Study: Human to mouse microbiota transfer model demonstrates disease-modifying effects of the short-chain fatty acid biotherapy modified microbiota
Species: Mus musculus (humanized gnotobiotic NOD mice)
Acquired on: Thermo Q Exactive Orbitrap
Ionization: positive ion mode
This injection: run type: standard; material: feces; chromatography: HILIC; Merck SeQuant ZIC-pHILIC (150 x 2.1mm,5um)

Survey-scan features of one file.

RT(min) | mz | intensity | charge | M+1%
17.82 | 302.8691 | 2.9e5 | - | -
17.85 | 260.9123 | 1.9e5 | - | -
17.87 | 224.1009 | 7.7e4 | - | -
17.88 | 340.2038 | 1.8e5 | - | -
17.88 | 682.5215 | 8.4e4 | - | -
17.90 | 249.1579 | 9.8e4 | - | -
17.90 | 252.1586 | 7.9e4 | - | -
17.91 | 304.9378 | 2.3e5 | - | -
17.91 | 340.3157 | 1.7e5 | - | -
17.93 | 398.3247 | 7.5e4 | - | -
17.96 | 340.7182 | 1.5e5 | - | -
17.96 | 227.1524 | 1.0e5 | - | -
17.96 | 132.9650 | 9.9e4 | - | -
17.96 | 250.1890 | 9.6e4 | - | -
17.96 | 546.7946 | 8.7e4 | - | -
17.96 | 326.0498 | 7.4e4 | - | -
17.98 | 188.9420 | 8.8e4 | - | -
17.99 | 195.9750 | 9.4e4 | - | -
17.99 | 302.8995 | 9.1e4 | - | -
18.04 | 136.9502 | 2.8e5 | - | -
18.06 | 340.1776 | 1.3e5 | - | -
18.06 | 340.8317 | 1.1e5 | - | -
18.06 | 212.0544 | 1.0e5 | - | -
18.06 | 163.1332 | 9.6e4 | - | -
18.06 | 321.9136 | 8.1e4 | - | -
18.09 | 340.3393 | 1.7e5 | - | -
18.11 | 212.1337 | 1.5e5 | - | -
18.12 | 227.1390 | 8.0e4 | - | -
18.14 | 263.9108 | 1.6e5 | - | -
18.14 | 412.8305 | 8.8e4 | - | -
18.14 | 240.1430 | 8.3e4 | - | -
18.15 | 155.9822 | 9.8e4 | - | -
18.15 | 392.8563 | 8.6e4 | - | -
18.17 | 304.9019 | 8.3e4 | - | -
18.19 | 90.0915 | 1.6e5 | - | -
18.19 | 197.0091 | 1.2e5 | - | -
18.20 | 212.1293 | 1.7e5 | - | -
18.20 | 220.9202 | 1.7e5 | - | -
18.20 | 212.0678 | 1.3e5 | - | -
18.20 | 453.3971 | 8.8e4 | - | -
